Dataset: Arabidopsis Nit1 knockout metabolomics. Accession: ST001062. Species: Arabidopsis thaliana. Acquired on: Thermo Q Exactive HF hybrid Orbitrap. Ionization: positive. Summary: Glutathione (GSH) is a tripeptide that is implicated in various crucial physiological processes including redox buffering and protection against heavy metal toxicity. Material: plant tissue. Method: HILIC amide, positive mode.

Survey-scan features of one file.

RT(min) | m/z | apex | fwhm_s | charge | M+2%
2.25 | 366.2127 | 6.2e5 | 11 | - | -
2.25 | 561.1609 | 3.8e6 | 7 | 1 | 6
2.25 | 286.1288 | 6.9e5 | 5 | - | -
2.26 | 214.1020 | 6.4e5 | 7 | - | -
2.26 | 77.0390 | 5.5e5 | 11 | - | -
2.28 | 269.1022 | 8.3e5 | 5 | 1 | -
2.28 | 282.1550 | 7.4e5 | 5 | - | -
2.28 | 400.1239 | 5.6e5 | 5 | - | -
2.28 | 376.1968 | 5.3e5 | 5 | - | -
2.29 | 359.1704 | 3.5e6 | 5 | 1 | -
2.29 | 400.1066 | 2.8e6 | 5 | 1 | -
2.29 | 252.0725 | 1.6e6 | 4 | - | -
2.29 | 207.0653 | 1.4e6 | 8 | 1 | -
2.29 | 366.1188 | 1.3e6 | 5 | 1 | -
2.29 | 155.0604 | 1.3e6 | 5 | - | -
2.29 | 92.0370 | 1.2e6 | 2 | - | -
2.29 | 227.1280 | 8.7e5 | 5 | - | -
2.29 | 385.1861 | 8.7e5 | 12 | - | -
2.29 | 142.1228 | 8.5e5 | 39 | - | -
2.29 | 197.1175 | 7.7e5 | 5 | - | -
2.29 | 324.0934 | 7.1e5 | 16 | 1 | -
2.29 | 306.0975 | 5.8e5 | 9 | - | -
2.29 | 438.0624 | 5.4e5 | 5 | - | -
2.29 | 319.1503 | 9.7e5 | 5 | 1 | -
2.29 | 171.1381 | 9.0e5 | 4 | - | -
2.30 | 350.2178 | 4.6e6 | 4 | 1 | -
2.30 | 167.1544 | 1.2e6 | 2 | - | -
2.31 | 266.1600 | 5.4e5 | 4 | - | -
2.32 | 214.1012 | 5.5e5 | 4 | - | -
2.33 | 120.0656 | 5.9e5 | 15 | - | -
2.33 | 214.0803 | 5.7e5 | 3 | - | -
2.34 | 103.0577 | 2.4e6 | 5 | - | -
2.34 | 327.0935 | 1.1e6 | 5 | - | -
2.34 | 365.0495 | 6.3e5 | 5 | - | -
2.35 | 130.0652 | 3.2e6 | 2 | - | -
2.35 | 381.1118 | 2.3e6 | 5 | 1 | -
2.35 | 173.0711 | 2.1e6 | 5 | - | -
2.35 | 349.1034 | 1.3e6 | 7 | - | -
2.35 | 291.0834 | 1.1e6 | 5 | 1 | -
2.35 | 419.0678 | 1.0e6 | 5 | 1 | -
2.35 | 219.0589 | 3.5e6 | 5 | 1 | 5
2.35 | 336.1081 | 2.1e6 | 9 | 1 | -
2.35 | 274.2742 | 8.1e5 | 3 | - | -
2.35 | 408.0518 | 6.6e5 | 6 | - | -
2.35 | 139.0755 | 5.8e5 | 5 | - | -
2.35 | 387.1293 | 5.5e5 | 7 | - | -
2.36 | 288.1444 | 4.8e6 | 5 | 1 | -
2.36 | 389.0572 | 2.4e6 | 8 | 1 | -
2.36 | 370.0959 | 2.1e6 | 9 | 1 | -
2.36 | 418.2075 | 2.0e6 | 6 | 1 | -
2.36 | 146.0603 | 1.3e6 | 6 | 1 | -
2.36 | 91.0543 | 1.2e6 | 5 | - | -
2.36 | 355.1031 | 1.2e6 | 8 | 1 | -
2.36 | 239.1280 | 1.2e6 | 6 | - | -
2.36 | 184.0606 | 9.5e5 | 16 | - | -
2.36 | 188.0919 | 7.6e5 | 9 | - | -
2.36 | 207.0766 | 7.4e5 | 6 | - | -
2.36 | 170.0813 | 7.0e5 | 3 | - | -
2.36 | 373.0829 | 6.7e5 | 6 | - | -
2.36 | 392.0571 | 6.3e5 | 6 | - | -
2.37 | 354.1009 | 1.8e6 | 6 | - | -
2.38 | 158.0999 | 5.5e5 | 2 | - | -
2.38 | 162.0373 | 6.5e5 | 7 | - | -
2.38 | 320.1131 | 5.7e5 | 6 | - | -
2.40 | 207.1785 | 1.1e6 | 2 | - | -
2.41 | 402.1415 | 1.9e6 | 6 | - | -
2.41 | 274.1408 | 9.5e5 | 6 | - | -
2.41 | 310.1651 | 5.3e5 | 2 | - | -
2.42 | 351.1011 | 4.5e6 | 7 | 1 | -
2.42 | 384.1115 | 2.1e6 | 6 | - | -
2.42 | 160.0759 | 1.9e6 | 6 | - | -
2.42 | 223.1331 | 1.6e6 | 10 | 1 | -
2.42 | 97.0285 | 1.3e6 | 11 | - | -
2.42 | 192.0476 | 1.2e6 | 6 | - | -
2.42 | 84.0445 | 1.0e6 | 54 | - | -
2.42 | 106.0500 | 8.7e5 | 34 | - | -
2.42 | 111.0918 | 7.0e5 | 56 | - | -
2.42 | 396.1591 | 6.4e5 | 7 | - | -
2.42 | 350.1238 | 5.5e5 | 7 | - | -
2.43 | 362.1449 | 4.9e6 | 5 | 1 | 2
2.43 | 130.0652 | 4.0e6 | 5 | 1 | -
2.43 | 183.0654 | 3.4e6 | 5 | 1 | -
2.43 | 118.0652 | 2.4e6 | 3 | - | -
2.43 | 205.1225 | 7.8e5 | 5 | - | -
2.45 | 132.1020 | 6.5e5 | 3 | - | -
2.45 | 214.1012 | 6.3e5 | 5 | - | -
2.45 | 77.0389 | 5.6e5 | 6 | - | -
2.47 | 254.1600 | 3.8e6 | 5 | 1 | -
2.47 | 239.0916 | 3.4e6 | 5 | 1 | -
2.47 | 145.0496 | 1.4e6 | 11 | - | -
2.47 | 316.1394 | 1.1e6 | 7 | 1 | -
2.47 | 237.1334 | 9.1e5 | 5 | - | -
2.47 | 257.1022 | 7.5e5 | 5 | - | -
2.47 | 191.1432 | 2.8e6 | 5 | 1 | -
2.47 | 118.0652 | 2.5e6 | 16 | - | -
2.47 | 119.0526 | 1.9e6 | 1 | - | -
2.47 | 133.1013 | 1.3e6 | 4 | - | -
2.47 | 122.0965 | 1.3e6 | 39 | - | -
2.47 | 137.0962 | 1.2e6 | 5 | 1 | -
2.47 | 117.0370 | 5.8e5 | 4 | - | -
2.47 | 330.1045 | 5.7e5 | 4 | - | -
2.47 | 354.1339 | 5.5e5 | 7 | - | -
2.48 | 149.1366 | 1.8e6 | 3 | - | -
2.48 | 163.0602 | 7.3e5 | 9 | - | -
2.48 | 151.1399 | 6.6e5 | 3 | - | -
2.49 | 214.1017 | 5.4e5 | 4 | - | -
2.50 | 91.0693 | 3.8e6 | 3 | - | -
2.50 | 266.1600 | 1.0e6 | 6 | - | -
2.51 | 164.0741 | 3.4e6 | 2 | 1 | -
2.51 | 431.3927 | 3.0e6 | 2 | 1 | -
2.51 | 209.1538 | 1.9e6 | 12 | 1 | -
2.51 | 388.2004 | 1.4e6 | 5 | 1 | -
2.51 | 364.1970 | 1.2e6 | 4 | - | -
2.51 | 101.0599 | 9.0e5 | 3 | - | -
2.51 | 85.0285 | 8.8e5 | 11 | - | -
2.51 | 223.0538 | 7.5e5 | 4 | - | -
2.51 | 369.1911 | 7.4e5 | 6 | - | -
2.51 | 189.0397 | 7.2e5 | 26 | - | -
2.51 | 535.1815 | 6.9e5 | 5 | - | -
2.51 | 136.0619 | 6.9e5 | 6 | - | -
2.52 | 124.0871 | 8.7e5 | 24 | - | -
2.56 | 119.1259 | 8.0e5 | 3 | - | -
2.56 | 403.3614 | 3.4e6 | 2 | 1 | -
2.56 | 302.1237 | 3.2e6 | 5 | 1 | -
2.56 | 326.0892 | 1.6e6 | 5 | 1 | -
2.56 | 285.0973 | 1.0e6 | 5 | - | -
2.57 | 128.1434 | 3.9e6 | 1 | 1 | -
2.57 | 88.0758 | 3.7e6 | 4 | - | -
2.57 | 237.1123 | 3.4e6 | 7 | - | -
2.57 | 417.1330 | 3.3e6 | 4 | 1 | 6
2.57 | 281.1597 | 3.1e6 | 4 | 1 | -
2.57 | 119.1068 | 2.5e6 | 4 | 1 | 20
2.57 | 192.0656 | 2.3e6 | 4 | 1 | -
2.57 | 387.2017 | 1.9e6 | 4 | - | -
2.57 | 373.1430 | 1.8e6 | 5 | 1 | -
2.57 | 165.1275 | 1.8e6 | 4 | 1 | -
2.57 | 271.1655 | 1.4e6 | 10 | 1 | -
2.57 | 189.1275 | 1.3e6 | 4 | 1 | -
2.57 | 107.0856 | 1.1e6 | 6 | - | -
2.57 | 183.1382 | 1.1e6 | 4 | - | -
2.57 | 221.1175 | 9.1e5 | 7 | - | -
2.57 | 123.0805 | 8.6e5 | 3 | - | -
2.57 | 149.0962 | 7.9e5 | 4 | - | -
2.57 | 147.1169 | 7.6e5 | 4 | - | -
2.57 | 167.1068 | 6.9e5 | 5 | - | -
2.57 | 383.1453 | 6.6e5 | 7 | - | -
2.57 | 425.1576 | 6.2e5 | 5 | 1 | -
2.57 | 234.1338 | 6.0e5 | 5 | - | -
2.57 | 321.1083 | 5.9e5 | 4 | - | -
2.57 | 372.2004 | 5.8e5 | 5 | - | -
2.57 | 176.0707 | 5.5e5 | 7 | - | -
2.57 | 355.1754 | 5.4e5 | 3 | - | -
2.59 | 189.0579 | 9.7e5 | 30 | - | -
2.59 | 103.3996 | 8.6e5 | 2 | - | -
2.59 | 100.8792 | 8.6e5 | 2 | - | -
2.59 | 102.4131 | 5.7e5 | 2 | - | -
2.60 | 61.0399 | 2.7e6 | 3 | - | -
2.60 | 106.0500 | 1.0e6 | 8 | - | -
2.60 | 101.8435 | 6.2e5 | 2 | - | -
2.61 | 146.1177 | 2.9e6 | 3 | 1 | -
2.61 | 100.8779 | 9.8e5 | 3 | - | -
2.61 | 103.4009 | 8.8e5 | 3 | - | -
2.61 | 214.1476 | 5.5e5 | 3 | - | -
2.61 | 77.0390 | 7.1e5 | 8 | - | -
2.61 | 102.4115 | 5.6e5 | 3 | - | -
2.62 | 375.3301 | 3.7e6 | 2 | 1 | -
2.63 | 116.0707 | 2.8e6 | 24 | 1 | -
2.63 | 242.0872 | 2.1e6 | 39 | - | -
2.63 | 371.2068 | 2.0e6 | 6 | 1 | -
2.63 | 359.1704 | 1.6e6 | 6 | - | -
2.63 | 336.1080 | 1.5e6 | 8 | 1 | -
2.63 | 133.1012 | 1.1e6 | 4 | - | -
2.63 | 197.1174 | 1.1e6 | 10 | - | -
2.63 | 146.0603 | 1.0e6 | 5 | - | -
2.63 | 147.0765 | 8.1e5 | 59 | - | -
2.63 | 399.1517 | 8.1e5 | 3 | - | -
2.63 | 318.0977 | 6.6e5 | 6 | - | -
2.63 | 197.0672 | 6.6e5 | 5 | - | -
2.63 | 310.1321 | 5.8e5 | 7 | - | -
2.63 | 352.0853 | 5.8e5 | 3 | - | -
2.64 | 130.0652 | 4.5e6 | 7 | - | -
2.64 | 125.1074 | 5.9e5 | 6 | - | -
2.64 | 123.9409 | 5.8e5 | 15 | - | -
2.64 | 130.0650 | 3.3e6 | 2 | - | -
2.64 | 387.1215 | 1.3e6 | 7 | 1 | -
2.64 | 342.2126 | 8.1e5 | 5 | - | -
2.64 | 184.0606 | 6.4e5 | 11 | - | -
2.64 | 385.1860 | 5.7e5 | 14 | 1 | -
2.65 | 88.0758 | 3.9e6 | 4 | - | -
2.65 | 350.2177 | 2.0e6 | 5 | 1 | -
2.67 | 288.1444 | 2.8e6 | 6 | - | -
2.67 | 170.0813 | 1.5e6 | 5 | - | -
2.67 | 91.0543 | 7.6e5 | 8 | - | -
2.68 | 214.0803 | 5.5e5 | 2 | - | -
2.69 | 254.1600 | 3.4e6 | 7 | 1 | -
2.69 | 237.1334 | 9.1e5 | 6 | - | -
2.70 | 247.1080 | 5.3e6 | 9 | 1 | -
2.70 | 178.0898 | 5.2e6 | 12 | - | -
2.70 | 61.0399 | 3.9e6 | 2 | - | -
2.70 | 207.0767 | 3.6e6 | 6 | 1 | -
